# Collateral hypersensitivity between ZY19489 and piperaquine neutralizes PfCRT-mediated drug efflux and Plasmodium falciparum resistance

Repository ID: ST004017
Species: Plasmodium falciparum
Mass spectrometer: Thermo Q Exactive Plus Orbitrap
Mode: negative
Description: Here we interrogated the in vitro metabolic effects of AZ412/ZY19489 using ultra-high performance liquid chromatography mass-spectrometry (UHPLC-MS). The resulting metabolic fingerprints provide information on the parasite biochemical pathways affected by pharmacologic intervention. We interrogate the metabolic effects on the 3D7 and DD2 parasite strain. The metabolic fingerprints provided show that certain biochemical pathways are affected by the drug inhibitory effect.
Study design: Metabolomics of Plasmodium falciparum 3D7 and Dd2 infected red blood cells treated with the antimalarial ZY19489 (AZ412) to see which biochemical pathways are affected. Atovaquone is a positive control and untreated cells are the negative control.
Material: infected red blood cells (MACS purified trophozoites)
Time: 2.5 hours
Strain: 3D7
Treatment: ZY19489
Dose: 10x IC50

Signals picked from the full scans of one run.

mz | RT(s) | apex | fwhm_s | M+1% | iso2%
385.309 | 978 | 8.1e4 | 15 | 26 | -
261.043 | 979 | 3.0e5 | 41 | - | -
382.225 | 979 | 9.4e4 | 6 | 22 | -
268.229 | 979 | 7.6e4 | 10 | 20 | -
293.081 | 979 | 2.6e5 | 5 | 17 | -
364.214 | 979 | 1.8e5 | 6 | 23 | -
475.356 | 979 | 1.1e5 | 6 | 28 | -
350.199 | 979 | 1.1e5 | 6 | 18 | -
293.035 | 979 | 5.9e4 | 7 | 17 | -
262.039 | 980 | 5.0e5 | 29 | - | -
332.992 | 980 | 6.2e4 | 7 | 10 | -
594.007 | 981 | 1.0e5 | 8 | 18 | -
263.035 | 981 | 3.3e5 | 25 | - | -
298.240 | 981 | 8.4e4 | 10 | 20 | -
292.139 | 982 | 8.1e4 | 7 | - | -
260.151 | 982 | 6.5e4 | 21 | 14 | -
284.224 | 983 | 8.8e4 | 10 | 16 | -
535.086 | 985 | 9.2e4 | 7 | 35 | -
299.235 | 985 | 7.4e4 | 9 | 18 | -
263.112 | 985 | 5.7e4 | 7 | 10 | -
415.319 | 987 | 8.3e4 | 14 | 28 | -
515.408 | 989 | 5.9e4 | 9 | 30 | -
388.272 | 990 | 1.6e5 | 11 | - | -
432.262 | 991 | 8.3e4 | 7 | 27 | -
273.114 | 991 | 3.7e5 | 9 | 9 | 8
264.132 | 991 | 2.9e5 | 11 | 8 | 20
272.118 | 991 | 2.7e5 | 9 | 9 | 12
327.200 | 991 | 2.0e5 | 6 | 17 | -
397.309 | 991 | 1.4e5 | 10 | 23 | -
317.121 | 991 | 1.2e5 | 9 | 9 | -
316.125 | 991 | 1.1e5 | 9 | 7 | 9
357.050 | 991 | 1.1e5 | 7 | 10 | -
341.196 | 991 | 9.9e4 | 5 | 19 | -
271.121 | 991 | 7.0e4 | 9 | 10 | 34
287.130 | 991 | 6.2e4 | 10 | - | -
517.424 | 993 | 1.6e5 | 8 | 30 | 5
339.146 | 994 | 1.1e5 | 7 | 20 | -
250.182 | 994 | 7.3e4 | 9 | - | -
446.350 | 994 | 6.2e4 | 7 | 28 | -
256.156 | 995 | 9.8e4 | 14 | 16 | -
261.135 | 995 | 9.4e4 | 7 | 15 | -
456.299 | 995 | 7.9e4 | 7 | 28 | -
392.265 | 996 | 1.4e5 | 11 | 16 | -
262.039 | 997 | 3.3e5 | 9 | - | -
391.269 | 997 | 6.7e4 | 10 | 15 | -
355.141 | 998 | 1.0e5 | 12 | 17 | -
296.188 | 998 | 2.8e5 | 8 | 17 | -
300.219 | 998 | 9.6e4 | 10 | 18 | -
335.218 | 999 | 7.8e4 | 21 | - | -
290.198 | 999 | 5.7e4 | 32 | 16 | -
406.282 | 1000 | 4.3e5 | 9 | 21 | 3
808.122 | 1000 | 8.0e4 | 8 | 27 | -
306.193 | 1001 | 6.0e4 | 10 | 16 | -
282.149 | 1002 | 1.8e5 | 9 | 13 | 33
360.183 | 1002 | 1.5e5 | 9 | 13 | -
359.186 | 1002 | 1.2e5 | 8 | 10 | 16
292.178 | 1002 | 8.2e4 | 10 | 13 | -
359.126 | 1002 | 1.5e5 | 7 | 22 | -
272.168 | 1002 | 6.5e4 | 12 | - | -
395.293 | 1003 | 6.0e4 | 13 | 27 | -
268.229 | 1004 | 1.8e5 | 9 | 20 | -
273.183 | 1006 | 7.2e4 | 13 | 15 | -
287.199 | 1006 | 3.5e5 | 12 | 16 | -
264.245 | 1006 | 6.3e4 | 12 | 19 | -
357.314 | 1009 | 4.4e5 | 25 | 21 | 2
259.167 | 1009 | 2.5e5 | 12 | 13 | -
279.107 | 1010 | 8.4e4 | 7 | 10 | -
339.146 | 1011 | 9.7e4 | 8 | 19 | -
634.323 | 1012 | 4.6e5 | 9 | 31 | 6
306.155 | 1013 | 6.8e4 | 8 | 11 | -
316.162 | 1014 | 5.5e4 | 9 | - | -
317.158 | 1014 | 4.7e5 | 9 | 2 | 24
294.133 | 1014 | 1.4e5 | 9 | 14 | -
459.309 | 1014 | 7.7e4 | 9 | 29 | -
425.267 | 1014 | 6.4e4 | 5 | 24 | -
326.199 | 1019 | 1.8e5 | 10 | 19 | -
262.039 | 1022 | 4.9e5 | 26 | - | -
307.042 | 1023 | 9.2e4 | 72 | - | -
254.141 | 1024 | 1.7e5 | 9 | 15 | -
413.340 | 1025 | 8.3e4 | 12 | - | -
268.120 | 1025 | 7.7e4 | 8 | 15 | -
355.141 | 1025 | 1.5e5 | 9 | 19 | -
258.136 | 1025 | 8.9e4 | 9 | 12 | -
305.050 | 1026 | 1.2e5 | 74 | - | -
285.256 | 1026 | 8.3e4 | 13 | 17 | -
262.039 | 1027 | 4.7e5 | 51 | - | -
345.277 | 1027 | 9.6e4 | 20 | - | -
306.046 | 1027 | 1.5e5 | 73 | - | -
401.340 | 1027 | 8.3e4 | 16 | 23 | -
392.265 | 1029 | 2.0e5 | 8 | 17 | -
391.269 | 1029 | 9.2e4 | 8 | 17 | 37
355.262 | 1031 | 2.4e5 | 9 | 20 | -
339.146 | 1031 | 8.2e4 | 14 | 18 | -
404.288 | 1031 | 1.0e5 | 8 | - | -
268.193 | 1031 | 5.5e4 | 14 | 16 | -
382.259 | 1032 | 7.2e4 | 8 | 20 | -
459.382 | 1034 | 6.3e4 | 7 | 26 | -
303.193 | 1035 | 1.1e5 | 12 | 15 | -
317.245 | 1036 | 3.2e5 | 7 | 17 | -
334.148 | 1036 | 1.1e5 | 11 | 8 | 14
529.424 | 1036 | 1.0e5 | 8 | 31 | -
290.140 | 1036 | 7.6e4 | 14 | - | -
250.182 | 1036 | 6.5e4 | 9 | 18 | -
333.151 | 1036 | 1.0e5 | 11 | 7 | 15
289.144 | 1036 | 5.5e4 | 12 | - | -
660.247 | 1037 | 1.1e5 | 8 | 35 | 8
252.198 | 1037 | 5.8e4 | 9 | 16 | -
264.138 | 1038 | 1.6e5 | 9 | 12 | 34
445.701 | 1038 | 1.2e5 | 8 | 50 | -
892.409 | 1038 | 1.7e5 | 7 | 45 | 12
388.272 | 1038 | 6.3e4 | 10 | 22 | -
310.240 | 1039 | 2.0e5 | 8 | 19 | -
342.230 | 1039 | 1.6e5 | 11 | 22 | -
429.371 | 1039 | 1.2e5 | 14 | - | -
261.135 | 1040 | 1.0e5 | 8 | 12 | -
499.414 | 1040 | 9.7e4 | 9 | 32 | -
324.256 | 1040 | 8.9e4 | 9 | 21 | -
331.266 | 1042 | 6.8e4 | 14 | - | -
332.263 | 1042 | 2.9e5 | 14 | 16 | 3
376.270 | 1042 | 2.1e5 | 13 | 18 | -
375.273 | 1042 | 1.1e5 | 13 | 16 | 35
352.248 | 1042 | 6.5e4 | 14 | 20 | -
366.233 | 1042 | 6.4e4 | 14 | 16 | -
256.120 | 1043 | 7.1e4 | 9 | 12 | -
284.224 | 1044 | 4.8e5 | 9 | 19 | -
390.213 | 1044 | 5.7e4 | 7 | 17 | -
351.267 | 1044 | 1.1e5 | 10 | 23 | -
390.249 | 1044 | 5.8e4 | 9 | 21 | -
258.172 | 1048 | 1.8e5 | 12 | 15 | -
483.419 | 1048 | 7.0e4 | 7 | 30 | -
333.190 | 1049 | 6.5e4 | 7 | - | -
334.186 | 1050 | 1.3e5 | 7 | 13 | -
271.240 | 1051 | 1.1e5 | 9 | 16 | -
331.262 | 1051 | 8.9e4 | 10 | - | -
258.136 | 1051 | 3.0e5 | 7 | 13 | -
397.309 | 1051 | 2.0e5 | 13 | 23 | -
364.161 | 1052 | 6.6e4 | 7 | 13 | -
375.280 | 1053 | 1.3e5 | 8 | 24 | 33
385.309 | 1053 | 2.3e5 | 9 | 23 | -
339.303 | 1054 | 1.4e5 | 10 | - | -
379.298 | 1055 | 1.0e5 | 7 | 23 | -
288.147 | 1055 | 7.3e4 | 7 | 13 | -
264.035 | 1055 | 5.6e4 | 67 | - | -
359.256 | 1055 | 2.6e5 | 15 | 19 | -
529.015 | 1055 | 1.8e5 | 6 | 23 | -
332.209 | 1055 | 8.8e4 | 7 | 17 | -
278.177 | 1056 | 4.0e5 | 9 | 17 | -
289.128 | 1056 | 1.2e5 | 6 | 11 | -
288.132 | 1056 | 5.7e4 | 6 | - | -
339.146 | 1057 | 1.1e5 | 6 | 18 | -
255.172 | 1057 | 6.1e4 | 19 | - | -
270.136 | 1057 | 1.1e5 | 16 | - | -
293.141 | 1057 | 1.1e5 | 7 | 17 | -
338.199 | 1058 | 1.9e5 | 7 | 17 | -
286.203 | 1058 | 5.6e4 | 10 | - | -
301.214 | 1059 | 1.0e5 | 12 | 15 | -
334.150 | 1059 | 8.2e4 | 7 | - | -
425.304 | 1059 | 7.2e4 | 7 | 25 | -
552.440 | 1059 | 7.0e4 | 7 | 42 | -
250.182 | 1059 | 2.8e5 | 8 | 16 | -
425.268 | 1059 | 2.8e5 | 5 | 24 | -
294.133 | 1059 | 1.9e5 | 7 | 15 | -
441.299 | 1059 | 1.3e5 | 7 | 25 | -
410.077 | 1059 | 1.2e5 | 6 | 14 | -
346.147 | 1059 | 8.7e4 | 6 | 13 | -
459.308 | 1059 | 7.0e4 | 7 | 20 | -
345.151 | 1059 | 6.8e4 | 6 | - | -
316.162 | 1060 | 8.7e4 | 7 | - | -
447.249 | 1060 | 6.0e4 | 5 | 22 | -
439.283 | 1061 | 1.9e5 | 6 | 25 | -
422.304 | 1061 | 1.5e5 | 5 | 25 | -
457.403 | 1061 | 7.3e4 | 10 | 23 | -
428.315 | 1063 | 8.6e4 | 8 | 21 | -
427.319 | 1063 | 5.7e4 | 6 | 22 | 32
276.030 | 1063 | 9.7e4 | 3 | - | -
296.188 | 1064 | 5.0e5 | 6 | 17 | -
332.263 | 1064 | 3.6e5 | 6 | 18 | -
356.209 | 1064 | 2.3e5 | 8 | 18 | -
266.214 | 1064 | 1.1e5 | 7 | 17 | -
366.233 | 1064 | 7.0e4 | 6 | 16 | -
352.248 | 1064 | 6.1e4 | 6 | 18 | -
278.027 | 1065 | 1.7e5 | 3 | - | -
376.270 | 1065 | 1.2e5 | 6 | - | -
331.266 | 1065 | 8.6e4 | 6 | - | -
375.273 | 1065 | 5.7e4 | 6 | - | -
260.151 | 1065 | 2.9e5 | 6 | 13 | -
260.188 | 1065 | 9.0e4 | 15 | 13 | -
342.193 | 1065 | 6.5e4 | 9 | 19 | -
328.251 | 1066 | 1.5e5 | 7 | 21 | -
551.062 | 1066 | 1.0e5 | 4 | 20 | 71
279.020 | 1066 | 7.6e4 | 6 | - | -
261.135 | 1067 | 3.5e5 | 5 | 13 | -
314.198 | 1068 | 2.2e5 | 7 | 17 | -
530.175 | 1068 | 2.2e5 | 4 | 25 | 32
282.245 | 1068 | 2.0e5 | 5 | 23 | -
282.136 | 1068 | 1.1e5 | 7 | 17 | -
368.151 | 1068 | 8.2e4 | 5 | - | -
358.908 | 1068 | 8.2e4 | 53 | - | -
338.023 | 1068 | 5.8e4 | 6 | - | -
338.271 | 1068 | 1.4e5 | 7 | 27 | -
